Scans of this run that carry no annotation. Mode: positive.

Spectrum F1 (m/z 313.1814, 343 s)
big peaks (over 40%)	313.1830
mid-size peaks (10 to 40%)	105.0720	149.0954	159.0145	169.1079	169.1961	211.1304	213.1143	254.1861	259.2266	278.2832	293.2074	296.3022	297.3056	311.0873	311.1988

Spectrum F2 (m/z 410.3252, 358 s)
big peaks (over 40%)	410.3223
mid-size peaks (10 to 40%)	327.1894	395.1736
small peaks (up to 10%)	114.0903	132.0992	231.1774	244.1723	307.2679	320.2599	323.0507	335.1854	367.1375	369.1683	371.1745	375.3032	393.1541	395.2634	408.1994	408.3047

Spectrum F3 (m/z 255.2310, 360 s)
big peaks (over 40%)	115.0745	119.0839	139.1120	211.1180	219.2100	255.2290
mid-size peaks (10 to 40%)	143.0995	237.1098	238.1046

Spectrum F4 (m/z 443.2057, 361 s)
big peaks (over 40%)	443.2088
mid-size peaks (10 to 40%)	125.0960	169.0885	214.1385	219.0632	260.1601	262.8241	278.0188	283.2641	295.2250	346.1760	386.1803
small peaks (up to 10%)	230.0866	339.2469	363.2619

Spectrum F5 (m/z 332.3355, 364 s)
big peaks (over 40%)	332.3321
mid-size peaks (10 to 40%)	119.0851	212.2348
small peaks (up to 10%)	118.1212	120.0880	131.0736	207.1269	225.0620	269.2104	273.2240	287.0710

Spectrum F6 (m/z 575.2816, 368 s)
big peaks (over 40%)	575.2845
mid-size peaks (10 to 40%)	149.0230	161.0050	171.0600	193.0467	269.0446	278.1483	309.2774	377.9055	385.0981	455.3426
small peaks (up to 10%)	185.9839	189.1232	243.1231	261.1317	261.1422	277.2230	291.1212	318.2005	327.2038	341.0637	359.0805	363.0648	368.2953	379.2192	385.2227	397.2155	456.3259	495.3430	499.1930	533.0975	534.1292	538.3032	563.9896	573.3317	573.3845

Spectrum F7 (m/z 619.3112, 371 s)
big peaks (over 40%)	619.3113
mid-size peaks (10 to 40%)	331.9526	477.9928	540.0045
small peaks (up to 10%)	225.9272	227.9369	239.0844	246.9222	247.9388	265.9411	267.9467	268.9911	269.9302	274.9289	281.1799	289.9413	290.0035	290.9283	301.0247	309.2751	309.9542	311.9479	311.9814	351.9595	353.9546	393.9704	407.2750	413.9743	415.9814	433.9860	455.9903	457.9717	475.9998	499.3726	500.3614	558.0173

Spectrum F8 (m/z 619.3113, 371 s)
big peaks (over 40%)	619.3132
mid-size peaks (10 to 40%)	499.3590	540.0101
small peaks (up to 10%)	127.0303	170.9638	207.9867	208.9708	227.9239	232.9195	245.9350	247.9306	248.9141	265.9456	267.9402	274.9361	283.1736	285.9538	288.9394	289.9361	290.9239	309.9506	311.9544	329.9567	331.9551	332.9580	333.9460	352.9382	393.9721	413.9784	415.9739	475.9970	477.9841	500.3559	541.0010	558.0225	602.0059

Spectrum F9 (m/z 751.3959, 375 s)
big peaks (over 40%)	751.3873
mid-size peaks (10 to 40%)	309.2805	631.4437
small peaks (up to 10%)	87.0417	178.1096	205.1413	231.1300	235.2210	283.1298	284.1781	311.2545	319.2310	321.2449	324.3064	333.1852	347.1385	361.2678	367.2850	390.2717	393.2111	407.2845	413.2020	428.3798	456.3107	565.3486	599.3611	632.4374	647.4435	649.4368	650.4473	658.3884	667.7061	671.5095	701.3589	702.3950	708.0101

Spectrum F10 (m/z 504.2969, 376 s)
big peaks (over 40%)	102.0913	131.0758	283.2590	284.2643	309.2861	310.2949
mid-size peaks (10 to 40%)	109.0996	133.0866	239.1484	245.9634	247.1309	283.2286	284.2873	285.2584	295.1799	381.2979	407.2670	421.2032	437.3077	442.2824	464.1630	482.2430	482.9708	485.1533	485.3539	501.2500
small peaks (up to 10%)	199.0952	433.1979	458.1964

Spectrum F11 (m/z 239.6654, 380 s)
big peaks (over 40%)	218.1391	230.0994
mid-size peaks (10 to 40%)	204.1115	223.1518	236.1331	238.0960
small peaks (up to 10%)	205.1063

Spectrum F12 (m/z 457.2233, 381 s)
big peaks (over 40%)	457.2224
mid-size peaks (10 to 40%)	121.0690	139.0546	221.1206	234.1809	245.1313	247.2063	248.2455	263.2546	283.2644	335.2903	373.0893	380.2914	438.7909	455.2258	455.3478
small peaks (up to 10%)	133.0903	336.2892	353.2561	445.8617	455.3080

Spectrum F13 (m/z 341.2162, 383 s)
big peaks (over 40%)	143.0806	341.2115
mid-size peaks (10 to 40%)	115.0873	161.1273	213.0677	227.0737	228.0720	231.0817	273.1148	317.1886	323.2628	324.2177	339.6868

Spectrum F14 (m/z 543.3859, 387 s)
big peaks (over 40%)	543.3838
small peaks (up to 10%)	133.0858	146.0826	175.0717	205.0905	209.1118	230.1193	240.1513	243.1320	247.2037	261.1335	264.1690	273.2023	323.2256	337.0351	344.0033	344.2241	353.1570	387.2093	410.4420	421.2381	426.3171	457.2534	459.3232	465.2781	467.3290	508.3369	527.3307	529.3727	540.2360	540.4299	541.2673	541.3476

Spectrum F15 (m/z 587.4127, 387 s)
big peaks (over 40%)	587.4166
small peaks (up to 10%)	140.0653	147.1060	169.1967	177.1087	179.1047	202.8875	217.1344	243.1504	247.2043	275.1764	277.1375	283.2447	286.0963	286.1608	291.2318	305.1530	319.0725	319.2206	323.1499	326.2744	338.1794	338.2529	389.2482	417.2616	419.2156	419.2400	423.4299	507.2419	543.1226	549.3093	551.3949	567.4019	569.3361	573.4126	584.4172

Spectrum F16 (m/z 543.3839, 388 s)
big peaks (over 40%)	543.3853
small peaks (up to 10%)	89.0597	108.1037	133.0809	149.1417	165.0840	189.1671	208.1492	225.1618	238.9373	246.0848	273.1654	281.2464	301.1808	317.2450	325.2776	329.2007	335.2184	339.9075	342.0815	345.1555	355.2952	360.9283	371.2245	387.2479	434.2787	449.2863	465.3186	484.3450	489.8927	504.2343	505.1885	540.2915

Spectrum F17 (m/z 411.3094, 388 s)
big peaks (over 40%)	411.3103
mid-size peaks (10 to 40%)	91.0563	292.2246	309.2793	319.1884	353.1787
small peaks (up to 10%)	123.0028	187.0355	213.1624	237.1672	249.1230	254.0519	269.0583	322.2353	397.2913	409.2096

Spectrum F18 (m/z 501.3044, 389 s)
big peaks (over 40%)	421.3489	499.3601
mid-size peaks (10 to 40%)	134.0895	151.0951	169.0104	173.0955	239.1479	240.1490	247.9177	314.2094	315.2281	342.0699	347.2094	375.0237	385.1770	415.1863	422.3430	438.1843	451.2028	456.2053	485.3422
small peaks (up to 10%)	190.1972	217.1010	289.2692	293.2733	368.0319	421.1884	423.3449	456.1383	483.3470	494.0922	499.2956

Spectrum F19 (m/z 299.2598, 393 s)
big peaks (over 40%)	93.0702	113.0942	114.1033	123.1183	151.1529	169.0305	175.1545	183.1442	242.1026	245.2234	253.2502
mid-size peaks (10 to 40%)	163.1513	261.2173	279.2355

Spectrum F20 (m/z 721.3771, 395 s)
big peaks (over 40%)	721.3802
mid-size peaks (10 to 40%)	601.4333
small peaks (up to 10%)	133.0857	178.1250	183.1023	189.1025	239.0838	265.1039	269.2478	277.1133	282.1755	285.1319	291.2220	294.0724	330.2226	333.2354	373.2209	393.8714	421.2398	423.2073	425.3297	427.2131	428.2880	441.2773	602.1418	602.4372	603.4238	617.4272	618.4133	619.4371	620.4378	621.3826	621.4535	622.4459	634.3170	719.4764

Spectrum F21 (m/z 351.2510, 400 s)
big peaks (over 40%)	351.2469
mid-size peaks (10 to 40%)	266.0230	333.3036
small peaks (up to 10%)	141.1631	209.9320	235.1397	262.2529	313.2711	313.2951	331.3311	334.2897

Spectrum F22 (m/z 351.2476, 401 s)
big peaks (over 40%)	351.2500
small peaks (up to 10%)	85.1026	151.0982	155.9780	165.1104	184.0756	262.2591	273.2473	275.2025	331.2305	331.3008	333.2977	349.1433	349.1900	349.3146

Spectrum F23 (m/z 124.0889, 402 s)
big peaks (over 40%)	124.0876
small peaks (up to 10%)	81.0689

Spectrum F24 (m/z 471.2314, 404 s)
big peaks (over 40%)	471.2328
mid-size peaks (10 to 40%)	195.1204	311.2503	311.2963
small peaks (up to 10%)	133.1100	191.1053	229.1629	251.0723	281.2362	299.1809	302.2321	303.2234	367.3029	370.2812	371.3129	385.2287	391.3468	453.2010	469.2953

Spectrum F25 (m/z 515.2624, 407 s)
big peaks (over 40%)	515.2609
mid-size peaks (10 to 40%)	239.1469	397.2644	513.3536
small peaks (up to 10%)	125.0248	142.9413	195.1151	217.1051	229.1957	235.2051	237.0892	247.1620	265.1359	312.2326	337.2497	347.2516	367.3017	368.2903	371.1589	375.2126	391.1782	393.1965	397.1860	398.1897	399.1892	399.2862	411.3281	413.3327	427.1890	435.3627	436.3537	441.3047	453.2060	456.3042	457.3431	495.4170

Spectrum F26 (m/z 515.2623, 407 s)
big peaks (over 40%)	515.2601
mid-size peaks (10 to 40%)	513.3512
small peaks (up to 10%)	131.0717	177.1227	178.1640	190.9679	197.0357	239.1451	240.1468	282.1067	311.2762	313.3013	317.2045	328.1263	347.2448	348.2584	351.1360	361.2344	395.3195	396.3029	397.2011	399.3010	400.2978	401.2904	411.3065	435.3073	435.3731	436.3091	441.2961	500.3699	501.0125	502.3167

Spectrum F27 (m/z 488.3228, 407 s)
big peaks (over 40%)	391.3394	392.3456
mid-size peaks (10 to 40%)	177.1081	195.1263	408.3678
small peaks (up to 10%)	85.0626	133.0851	134.0876	163.1094	167.0961	171.0625	283.2597	285.2799	303.2187	311.2970	312.3022	345.1936	400.2097	408.3250	409.3618	440.2119	450.6915	469.3314

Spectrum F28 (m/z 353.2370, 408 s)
big peaks (over 40%)	115.0881	331.2957
mid-size peaks (10 to 40%)	77.0062	95.0884	99.1128	101.0386	111.0592	113.0745	117.0712	123.0784	125.0151	127.0894	131.0877	165.0892	184.0617	186.2163	229.1940	235.1990	236.1062	237.1892	239.2447	251.1373	253.1008	255.2079	295.2758	313.2920	314.3001	336.2926	351.2113
small peaks (up to 10%)	332.2960

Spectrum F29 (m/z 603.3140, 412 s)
big peaks (over 40%)	603.3165
small peaks (up to 10%)	115.1246	118.0884	131.0830	177.1205	179.1150	214.2537	228.9714	244.1199	253.0945	283.1689	285.2745	287.1521	302.1070	303.0611	307.2666	309.1269	325.2726	363.2751	379.2387	383.1188	432.3220	435.3024	441.2444	443.3675	466.2845	483.3678	484.3508	516.2753	523.3544	523.4338	524.3460	545.4207	554.2627	573.4538	601.3306

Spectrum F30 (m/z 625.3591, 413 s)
big peaks (over 40%)	545.4020	622.0311
mid-size peaks (10 to 40%)	546.4059	547.4172	623.0280
small peaks (up to 10%)	227.9261	270.9417	308.9434	539.9977

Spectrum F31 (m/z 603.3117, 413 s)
big peaks (over 40%)	603.3132
mid-size peaks (10 to 40%)	523.4257
small peaks (up to 10%)	89.0580	133.0869	177.1157	195.0583	198.2256	209.1168	215.1335	221.1413	224.0883	225.1084	266.0934	283.1156	285.2677	307.1762	308.1463	309.2818	327.1980	435.7514	441.3748	457.3237	463.2425	479.3213	483.3676	485.3633	489.2191	499.3595	523.3570	524.4214	549.3262	580.1774	585.3475	601.3680	601.4109	601.4890

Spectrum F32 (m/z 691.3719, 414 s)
big peaks (over 40%)	691.3663
mid-size peaks (10 to 40%)	571.4189
small peaks (up to 10%)	97.0602	179.1248	187.1374	195.0580	235.2047	236.2018	239.0818	246.1447	253.1418	287.1427	309.1305	311.2961	319.2296	341.1637	360.1654	391.2825	399.2442	449.3138	485.3619	488.9721	527.3922	535.2443	543.3824	568.3782	571.3370	572.4155	573.4388	589.4230	590.4283	601.3604	609.3960	611.4677	675.4136	688.4892

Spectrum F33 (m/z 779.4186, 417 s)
big peaks (over 40%)	779.4146
mid-size peaks (10 to 40%)	659.4666
small peaks (up to 10%)	133.0839	146.9877	169.1638	177.1126	184.0797	193.1344	195.1814	243.9344	287.1510	310.2757	327.1974	375.2165	441.2293	449.9713	451.3058	479.3316	480.2392	483.3685	495.1358	532.2518	597.4697	598.4961	660.4727	669.6671	677.4901	678.5043	679.4908	680.4712	680.5178	693.9788	699.5043	700.5185	736.0291	777.4031

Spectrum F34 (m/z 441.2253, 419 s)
big peaks (over 40%)	441.2281
mid-size peaks (10 to 40%)	93.0717	135.1078	151.1007	188.1304	223.1708	267.1378	315.2888	338.3028	361.3468
small peaks (up to 10%)	109.1087	119.0834	152.0990	167.0773	198.0148	231.0518	236.2127	239.1408	240.1366	269.0609	271.1454	300.1654	339.1821	362.3270	377.2442	383.2818	421.3291	423.3002	423.3340	438.4283

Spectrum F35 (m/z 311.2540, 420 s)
big peaks (over 40%)	115.0689	209.0779	237.1040	265.2130	267.1439

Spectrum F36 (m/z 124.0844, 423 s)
big peaks (over 40%)	124.0867
mid-size peaks (10 to 40%)	124.0381
small peaks (up to 10%)	123.8001

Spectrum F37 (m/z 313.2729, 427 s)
big peaks (over 40%)	313.2734
mid-size peaks (10 to 40%)	215.1449	239.2349	265.0179	267.0041	295.1926	299.0685
small peaks (up to 10%)	169.1921	208.0278	219.0248	259.1689	283.0314	284.0263	284.1446	300.0596

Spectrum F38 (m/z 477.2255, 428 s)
big peaks (over 40%)	477.2264
mid-size peaks (10 to 40%)	279.0649	283.1743	383.3103	419.2350
small peaks (up to 10%)	89.0624	99.0429	111.0407	111.1147	133.0828	155.1375	163.1423	171.0096	177.1136	207.1383	215.0248	251.0489	252.0444	271.2597	273.1374	280.0671	307.1089	313.1982	318.1746	329.2090	353.2670	363.1697	364.1616	387.2602	389.1630	390.1601	390.1916	397.3349	463.2785	475.2624	475.3096

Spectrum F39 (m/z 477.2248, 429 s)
big peaks (over 40%)	477.2230
mid-size peaks (10 to 40%)	279.0632	283.1736	363.1754	419.2317
small peaks (up to 10%)	98.0636	111.1132	133.0878	148.0440	151.1475	171.0085	187.1496	211.0483	227.0742	239.1268	251.0509	252.0401	278.0071	280.0623	305.2559	307.1080	308.1111	333.1182	364.1770	365.1756	381.3387	383.3119	389.1724	390.1762	405.2180	420.2404	439.3412	441.3850	463.2667	475.2227	475.3008

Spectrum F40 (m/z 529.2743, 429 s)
big peaks (over 40%)	529.2761
small peaks (up to 10%)	105.0747	113.0965	140.0682	184.0720	195.1325	197.9833	221.1649	231.1678	232.1425	233.1714	235.1350	239.0838	239.1416	240.1398	241.1703	271.0808	277.1089	279.0525	288.2348	313.2144	320.1988	337.2025	361.2753	367.1949	371.2748	372.2640	377.2143	383.1981	389.2589	399.2490	431.2398	449.4008	511.3683	527.2935	527.3159

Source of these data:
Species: Homo sapiens
Mass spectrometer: maXis
Preparation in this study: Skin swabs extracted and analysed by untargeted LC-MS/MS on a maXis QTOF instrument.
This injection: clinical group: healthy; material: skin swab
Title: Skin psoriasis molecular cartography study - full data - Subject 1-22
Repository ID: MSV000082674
